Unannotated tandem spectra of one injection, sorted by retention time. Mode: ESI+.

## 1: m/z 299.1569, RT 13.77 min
strong (>30%): 299.1611
medium (5-30%): 117.9558 151.1552 153.0922 200.1256 202.0731 208.9408 222.1178 229.1254 235.8750 239.1581 239.2495 241.1806 243.1082 257.2576 258.2507 274.8640 297.2014

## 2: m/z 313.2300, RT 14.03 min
strong (>30%): 313.2322
medium (5-30%): 121.9376 122.0651 127.9081 143.8569 189.0092 212.9375 222.0038 231.0019 239.2235 257.1533 271.1657 290.1732 295.0761 295.1035 309.2641
weak (<5%): 295.1445

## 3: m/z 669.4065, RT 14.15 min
strong (>30%): 226.9518 256.0315 272.1539 367.1252 387.2553 395.3423 400.8863 463.9161 469.9029 488.7663 513.2723 567.2921 595.7087 604.9011 627.0009 643.1113 645.6376 665.6714

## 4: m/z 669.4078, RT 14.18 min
strong (>30%): 669.4160
medium (5-30%): 219.8916 226.9467 234.1895 271.1400 331.1729 398.6852 399.0346 478.6889 528.9056 574.8448 577.3433 628.2021 636.4654 638.0582 666.3438 667.3460 667.7831

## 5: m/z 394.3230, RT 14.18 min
strong (>30%): 394.3253
medium (5-30%): 103.9164 137.0103 143.9932 166.9359 221.2189 266.9969 300.8208 311.0908 329.2415 348.8393 391.3235 392.2296 392.3120

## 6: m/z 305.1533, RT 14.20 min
strong (>30%): 305.1552
medium (5-30%): 107.9727 133.9869 144.8855 147.0787 149.0222 158.9587 220.0010 245.1368 252.7742 266.3339 275.0773 303.2283

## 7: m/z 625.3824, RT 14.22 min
strong (>30%): 182.9673 190.1303 201.0042 345.2465 402.1544 411.7586 444.9425 459.2378 510.9929 513.4795 514.9780 518.7564 544.6673 585.1171 622.8608

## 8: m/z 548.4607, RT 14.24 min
strong (>30%): 219.1719 220.1758 260.9856 270.2796 271.2858
medium (5-30%): 191.0208 194.9999 285.1140 288.2940 306.2343 315.1451 357.1491 371.2674 431.7171 454.6944 481.3716 527.9961 546.3445

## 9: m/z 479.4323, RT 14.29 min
strong (>30%): 479.4377
medium (5-30%): 247.7898 276.9325 286.1430 299.8689 303.7416 320.8877 321.3224 323.3347 323.9112 421.3630 422.3643 424.3539 461.4208 462.4253 464.4350 466.0234 469.2817

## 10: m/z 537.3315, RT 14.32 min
strong (>30%): 537.3376
medium (5-30%): 155.0804 183.8488 186.0929 189.0943 204.9144 243.1247 244.1104 291.8817 316.9670 383.8395 454.0616 455.7597 473.2438 477.3183 490.5015 517.0172 534.3901

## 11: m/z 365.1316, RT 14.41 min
strong (>30%): 365.1347
medium (5-30%): 104.9986 139.1761 158.9651 163.0676 190.1603 193.0836 230.8690 243.1028 255.9388 281.0479 332.2675 345.1648 345.2499 347.2573 362.2298 363.2299 363.2792

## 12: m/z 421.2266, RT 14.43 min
strong (>30%): 421.2304
medium (5-30%): 122.9486 287.7173 320.1000 321.1384 321.2477 328.8877 363.7044 363.9322 396.6887 419.1820 419.2683
weak (<5%): 172.8665 173.8965 251.9584 266.9579 316.7118 419.3131

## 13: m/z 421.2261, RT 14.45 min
strong (>30%): 421.2320
medium (5-30%): 145.0749 146.9798 167.0312 171.0630 251.2829 317.9991 320.7807 321.1472 408.2886 408.7473 419.1754 419.2426 419.3093
weak (<5%): 125.1300 157.1021 294.7348 344.0567

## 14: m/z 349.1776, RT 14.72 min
strong (>30%): 92.8957 145.0509 167.1419 180.0072 197.1849 313.2679 331.2565 347.1539

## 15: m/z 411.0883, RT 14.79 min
strong (>30%): 411.0937
weak (<5%): 115.0892 117.1396 136.1172 149.0405 184.0945 208.9199 250.1735 251.2387 294.0894 325.6904 326.3013 344.1158 355.7582 357.1374 364.7340 377.8075 409.4075

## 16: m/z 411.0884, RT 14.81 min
strong (>30%): 411.0928
weak (<5%): 171.0654 183.2042 184.9704 255.8243 271.9271 273.8472 290.1467 294.8439 304.2549 309.2643 349.8622 360.0203 367.2850 369.4395 370.2127 378.1438 409.1011

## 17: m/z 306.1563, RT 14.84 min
strong (>30%): 106.0127 109.0592 116.8984 143.8309 149.0218 195.1303 224.9619 227.0174 247.8838 273.1003 306.1566
medium (5-30%): 239.8616 246.9602

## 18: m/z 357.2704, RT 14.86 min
strong (>30%): 301.1432
medium (5-30%): 193.1531 267.1891 314.3293 315.1556 322.3764 323.2347 341.2642 355.2498

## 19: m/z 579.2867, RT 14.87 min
strong (>30%): 301.1393 302.1460
medium (5-30%): 88.1259 123.9971 169.0257 210.1791 213.8103 235.8436 298.3167 300.2001 301.2160 302.2278 334.2229 336.2382 396.9826 441.2936 543.1406 577.3249

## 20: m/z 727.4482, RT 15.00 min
strong (>30%): 727.4575
medium (5-30%): 226.9485 248.0593 563.4856 589.5068
weak (<5%): 321.8690 403.3210 433.2192 447.2422 462.2971 575.7953 585.4824 615.8422 710.4189 716.6128 724.4946

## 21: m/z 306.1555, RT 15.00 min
strong (>30%): 50.9579 112.0919 149.0226 167.0055 190.1880 238.2184 280.8648 304.0435 306.1591
medium (5-30%): 109.0114 232.7360 304.1512

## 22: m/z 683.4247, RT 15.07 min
strong (>30%): 683.4319
weak (<5%): 155.0684 226.9480 240.9361 284.3150 315.1702 343.1093 345.1475 346.2577 433.8127 450.1227 498.9894 536.6852 539.7374 576.4653 630.3358 650.7468 679.4729

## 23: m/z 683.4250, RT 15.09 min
strong (>30%): 683.4339
weak (<5%): 184.8924 225.1801 226.9556 297.2386 302.1395 307.1653 332.1743 333.1436 334.9734 395.8499 573.7541 597.3307 620.7580 629.3718 636.6982 655.7628 679.8178

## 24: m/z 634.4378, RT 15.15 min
strong (>30%): 157.0774 158.9614 226.9476 236.1342 248.2101 258.7205 336.9359 345.2396 352.3730 358.1956 362.9217 428.3491 525.3651 573.2197 605.4208 617.4294 631.3001 632.5510

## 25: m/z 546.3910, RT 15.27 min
strong (>30%): 165.0872 181.0879 199.1043 265.9544 267.1113 273.1796 291.2228 299.0771 318.2405 324.6714 361.1172 403.2359 437.9844 482.1100 499.0601 529.3708 530.3845 536.2468

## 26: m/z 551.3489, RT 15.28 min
strong (>30%): 551.3535
weak (<5%): 91.0533 127.0365 142.0604 174.0489 186.0836 199.0954 264.9293 293.1411 391.6505 418.4903 426.2130 427.9200 459.2348 478.5017 480.2667 532.2893 549.4421

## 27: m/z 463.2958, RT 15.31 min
strong (>30%): 463.2981
medium (5-30%): 337.1594
weak (<5%): 98.0366 127.0339 128.0454 133.0873 188.0635 201.0857 215.0893 220.0685 226.9450 257.2331 282.8959 324.8497 378.2634 393.1915 441.7901 449.4496

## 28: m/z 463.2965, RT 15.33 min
strong (>30%): 463.3027
weak (<5%): 142.0580 160.8336 182.1765 193.8450 206.9766 215.0870 306.1187 325.3633 337.1606 346.0530 353.9582 377.1900 378.1956 390.6662 441.7069 449.7878 452.7094

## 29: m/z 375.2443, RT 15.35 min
strong (>30%): 375.2490
medium (5-30%): 174.0698 214.8270 239.1623 248.0811 293.0048 302.8125 359.3788 368.7055
weak (<5%): 251.1093 306.1643

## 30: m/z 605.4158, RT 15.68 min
strong (>30%): 605.4222
medium (5-30%): 471.8508 478.2060 555.1412 570.3539 601.8260
weak (<5%): 173.0656 200.9507 202.9845 226.9635 242.1110 256.1621 467.3005 502.8730 568.8243 602.4706 603.4261

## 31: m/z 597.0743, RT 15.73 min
strong (>30%): 112.0162 214.2007 226.9578 251.1003 253.1008 275.2331 280.9352 298.2345 320.2646 349.1851 352.8890 379.1595 400.6558 460.8396 514.6945 573.0484 592.3769 595.2773

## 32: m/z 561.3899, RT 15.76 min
strong (>30%): 561.3939
medium (5-30%): 121.1042 183.1077 242.9297 291.1380 337.1443 349.1748 530.7532 559.1966
weak (<5%): 545.3887

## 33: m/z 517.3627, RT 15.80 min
strong (>30%): 133.0807 178.0577 226.9500 242.1357 243.9411 252.8819 285.2448 301.1406 320.8734 336.9207 347.9255 354.0371 391.6821 399.4170 425.9050 484.7876 495.0081 498.5971

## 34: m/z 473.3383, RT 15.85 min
strong (>30%): 473.3417
medium (5-30%): 78.0554 179.0789 219.9979 229.9989 267.9636 286.1024 297.3167 359.8806 362.4452 417.2208 427.3395 430.3401 438.2668 440.8916 470.9341 471.2711 471.3341

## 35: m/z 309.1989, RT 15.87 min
strong (>30%): 309.2023
weak (<5%): 86.0771 115.0191 149.0239 184.9385 209.1334 212.9385 216.0400 221.1516 235.1873 239.1568 267.2613 284.2883 294.2760 307.1933

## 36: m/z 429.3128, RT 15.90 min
strong (>30%): 429.3175
medium (5-30%): 226.9471 322.3557 359.1570 363.1969 366.7560 427.2754 427.3143
weak (<5%): 74.9586 215.2332 309.1883 334.2634 343.2014 361.4238 374.9893 408.2010 427.1761

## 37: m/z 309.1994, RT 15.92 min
strong (>30%): 309.2030
medium (5-30%): 221.1556
weak (<5%): 119.0911 120.9467 149.0200 154.1552 173.1524 237.0591 251.1510 269.0768 276.1322 280.8722 281.0723 284.2969 306.1546 307.1602 307.2075 307.2572

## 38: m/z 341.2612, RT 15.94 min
strong (>30%): 87.0309 108.0951 126.0382 133.1041 136.1177 162.0938 189.1278 200.8582 240.2355 288.1575 292.0799 300.1629 301.7755 303.1185 322.2973 338.3430 339.2537 339.3297

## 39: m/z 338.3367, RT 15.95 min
strong (>30%): 122.1053 125.9600 156.1461 163.1471 174.9775 205.1574 254.2424 295.2266 319.2507 321.3084 323.3286

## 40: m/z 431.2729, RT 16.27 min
strong (>30%): 431.2786
medium (5-30%): 144.0745 226.9539 241.8602 419.4112
weak (<5%): 206.1729 227.9587 294.9604 329.1875 338.3288 360.8406 370.0100 382.3397 389.1415 428.3085 429.2099 429.2429 429.3277

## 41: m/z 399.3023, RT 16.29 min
strong (>30%): 399.3052
medium (5-30%): 181.1200 184.8841 265.9738 269.9194 283.2719 299.2595 301.1391 301.1667 311.2599 331.2134 335.2974 351.8539 365.2403 366.2261 379.3222 397.3052 397.3318

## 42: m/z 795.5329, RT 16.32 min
strong (>30%): 795.5412
medium (5-30%): 226.9518 285.1678 304.1897 320.8561 339.2855 348.2009 393.0232 405.3346 421.3585 603.4929 653.2927 679.3608 726.5316 731.6102 793.5187

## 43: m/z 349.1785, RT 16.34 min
strong (>30%): 129.1563 214.9587 216.9271 219.2315 230.0991 230.2652 231.7899 269.9522 309.0062 309.2061 309.2391 334.8020 335.2853 347.2471

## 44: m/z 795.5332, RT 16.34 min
strong (>30%): 795.5435
medium (5-30%): 158.9629 181.0236 278.1897 307.2418 325.0051 327.1112 339.3039 374.3304 437.1934 473.1190 525.8580 531.8037 535.4821 559.5401 695.2811 725.3250 792.7122

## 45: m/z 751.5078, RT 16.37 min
strong (>30%): 751.5178
medium (5-30%): 89.0684 145.1376 158.9591 188.9881 226.9469 301.1324 368.6607 375.9344 468.8906 477.8459 483.2563 617.2472 620.4606 664.4462 666.4742 673.2897 749.5444

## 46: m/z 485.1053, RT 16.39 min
strong (>30%): 485.1122
medium (5-30%): 482.3074
weak (<5%): 131.0816 133.9111 158.0793 274.0587 292.2223 300.1520 341.1064 343.8911 348.0746 356.7957 390.2935 417.0226 441.2953 442.3106 442.9722 452.2786

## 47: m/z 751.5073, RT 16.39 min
strong (>30%): 751.5179
medium (5-30%): 362.9350
weak (<5%): 209.1274 235.0955 301.2082 313.2753 353.3190 442.9680 465.2038 483.2602 551.5087 563.7996 565.4265 615.5615 636.6676 649.0618 689.9120 748.4982

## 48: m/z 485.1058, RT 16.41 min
strong (>30%): 485.1129
weak (<5%): 203.0699 205.2341 278.6913 337.1498 369.6548 423.1500 427.2831 427.3695 427.8304 428.2669 428.4358 477.4217 478.1694 482.2865 482.4399 483.2841 483.3649

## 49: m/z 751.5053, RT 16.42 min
strong (>30%): 289.2088 386.3517 397.2943 406.1727 430.9196 434.7043 460.1691 537.9261 540.8846 545.1331 558.0394 568.1371 607.5142 638.6883 746.6209 747.5627 748.5093

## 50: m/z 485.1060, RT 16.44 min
strong (>30%): 139.0756 190.1664 193.0759 250.1111 260.8444 261.8579 302.2663 322.3304 336.1802 336.9178 374.8468 440.3456 466.3897 468.7913 481.7827 481.8132 482.8092 483.3742

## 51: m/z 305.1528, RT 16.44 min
strong (>30%): 46.9249 149.0262 167.1293 167.9150 207.8199 253.3194 258.2694 269.8902 302.1383 303.1390 303.1667

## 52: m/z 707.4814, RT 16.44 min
strong (>30%): 707.4917
weak (<5%): 158.9641 177.0873 226.9460 264.9364 294.2709 296.8818 327.8282 340.2910 354.8923 361.9425 454.3002 531.1525 563.5053 564.4984 595.8314 689.2486 696.5574

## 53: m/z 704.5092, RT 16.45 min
strong (>30%): 96.0879 226.9488 362.9216 498.9182 563.5051 564.5060
medium (5-30%): 134.0909 209.8650 225.2132 251.1932 294.9439 434.3393 443.1987 503.2980 620.4505 621.3631 698.4918 702.4532

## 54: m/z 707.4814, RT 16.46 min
strong (>30%): 211.0085 257.8315 282.2681 315.1490 339.9864 380.2458 387.9537 428.2836 538.1295 563.4985 564.5026 565.5058 569.8419 609.3065 648.4591 703.5564 705.5227
medium (5-30%): 453.9313

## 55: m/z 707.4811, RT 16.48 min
strong (>30%): 707.4907
medium (5-30%): 563.4972
weak (<5%): 129.9905 294.2771 301.1344 305.1444 327.7670 351.2459 369.2686 448.9495 498.9062 503.4232 564.5089 617.5406 642.4012 672.2416 704.0580 705.5078

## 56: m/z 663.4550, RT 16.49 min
strong (>30%): 663.4620
medium (5-30%): 154.0687 226.9430 366.8095 454.3087 527.9189 538.7899 606.6758 622.1871 661.4547
weak (<5%): 209.1045 362.9273 375.9151 481.0753 563.4835 660.0615

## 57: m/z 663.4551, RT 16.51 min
strong (>30%): 663.4633
weak (<5%): 175.1379 184.8842 221.9749 226.9536 364.9703 367.8239 413.2591 438.2303 465.9768 511.8490 521.4563 522.4816 530.0288 531.9368 635.3775 661.0278 661.4564

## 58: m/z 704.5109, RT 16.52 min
strong (>30%): 158.9640 226.9552 241.7305 430.9114 563.4974 704.5132
medium (5-30%): 195.0555 217.0972 234.2357 265.9772 376.2428 416.1004 430.0645 434.8742 469.8043 482.7614 565.4880 573.1436

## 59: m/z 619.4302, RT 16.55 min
strong (>30%): 619.4386
weak (<5%): 158.9640 226.9562 236.1679 269.3116 307.1546 317.8470 351.1673 375.3747 405.9720 407.9073 414.7941 415.0819 476.9018 501.9769 582.6701 616.5161 617.5137

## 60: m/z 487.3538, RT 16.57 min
strong (>30%): 487.3545
medium (5-30%): 132.0382 159.1196 197.1125 199.0987 208.1470 226.9458 237.1202 275.1150 354.8958 396.4002 402.2190 421.2400 451.3140 471.3414 485.0858 485.2224 485.3334

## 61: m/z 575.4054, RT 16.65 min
strong (>30%): 575.4114
weak (<5%): 123.1188 273.1927 290.0114 306.8789 310.2143 334.2399 352.2473 397.1137 413.7730 440.9594 446.8218 468.1661 476.2845 542.2784 560.5667 567.3589 573.4030

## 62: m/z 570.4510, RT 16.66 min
strong (>30%): 129.9878 156.8006 160.9703 175.0298 177.1136 226.9480 311.0070 327.2047 335.6582 359.3152 371.2307 415.1264 435.8833 520.4177 541.9262 551.4478 553.4393 570.4581

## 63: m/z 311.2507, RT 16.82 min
strong (>30%): 311.2545
medium (5-30%): 145.1541 151.0275 196.9362 208.7790 269.1578 274.1837 309.1287 309.1835 309.2858

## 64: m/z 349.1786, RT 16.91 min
strong (>30%): 47.9682 131.8323 151.0967 152.0959 204.1290 209.9079 253.9974 260.2817 262.2925 287.1271 309.3068 314.9436 347.2264
medium (5-30%): 107.0400 148.9240 236.9269 296.0349 335.2826

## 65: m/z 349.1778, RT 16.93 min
strong (>30%): 349.1815
medium (5-30%): 113.0062 132.9889 151.1009 179.0978 182.1230 242.8425 247.7961 262.0121 267.7197 335.2789 347.1540
weak (<5%): 153.0593 338.7684 347.2330

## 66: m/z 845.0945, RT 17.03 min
strong (>30%): 845.1056
medium (5-30%): 181.0313 217.1085 331.2200 337.1435 362.8926 363.9322 423.1695 441.2901 507.2876 534.4819 539.1673 662.4140 688.4579 699.8794 735.8517 745.6840 842.4628

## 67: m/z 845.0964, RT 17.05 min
strong (>30%): 158.9538 193.1225 226.9440 239.9663 251.9142 265.9613 291.8883 345.2316 430.9185 589.3663 704.9435 728.3607 774.5027 812.8599 816.4332 833.5838 842.3704 843.5724

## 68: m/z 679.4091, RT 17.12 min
strong (>30%): 679.4178
medium (5-30%): 226.9504 634.4086 677.4416
weak (<5%): 174.9428 175.1350 201.0946 219.1664 237.1474 290.1534 324.0795 405.2018 474.1016 475.7716 502.4935 598.9874 675.3917 676.6614

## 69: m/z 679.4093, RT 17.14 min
strong (>30%): 679.4171
medium (5-30%): 677.4001 677.4489
weak (<5%): 146.1196 219.1811 229.1457 266.0515 293.2844 337.1291 362.9308 418.2992 503.0604 528.6589 578.3198 608.7598 613.9913 653.1544 675.5728

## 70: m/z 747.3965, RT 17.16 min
strong (>30%): 217.1054 218.1061 679.4119
medium (5-30%): 83.0751 89.9684 145.9969 226.9450 248.0718 292.8448 336.9099 456.8525 491.1895 510.8311 542.0091 677.3691 680.4139 681.4252 747.4067

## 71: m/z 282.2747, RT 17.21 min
strong (>30%): 114.0949 128.1076 156.1354 247.2339 265.2534
medium (5-30%): 81.0377 128.1433 136.1266 139.1093 167.1393 167.1805 170.1564 173.7916 198.1872 206.1872 216.8067 238.0710 266.2602

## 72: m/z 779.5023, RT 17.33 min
strong (>30%): 779.5102
medium (5-30%): 69.9545 137.1014 226.9502 240.1270 336.1434 362.9320 367.2475 375.2396 393.1927 430.9192 511.9208 512.8489 520.2451 685.4281 776.4866 776.5626 777.2205

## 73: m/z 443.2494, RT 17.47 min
strong (>30%): 441.2966
medium (5-30%): 119.0519 207.0316 252.8065 266.0813 288.1505 307.9122 310.1831 315.1511 338.2600 342.9970 360.2368 376.3101 379.2744 387.2875 429.0830 430.0912 439.7320

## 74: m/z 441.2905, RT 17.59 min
strong (>30%): 441.2964
medium (5-30%): 158.9688 169.0799 197.9710 226.9493 236.9880 265.9606 285.2885 304.9869 326.9416 344.3337 357.1524 359.0168 376.3157 397.0894 429.7255 438.2729 439.2719

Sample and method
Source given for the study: Microbial and fungal isolates from lichen
Acquired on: maXis
Sample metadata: material: agar culture extract
Title: Lichen isolates
Repository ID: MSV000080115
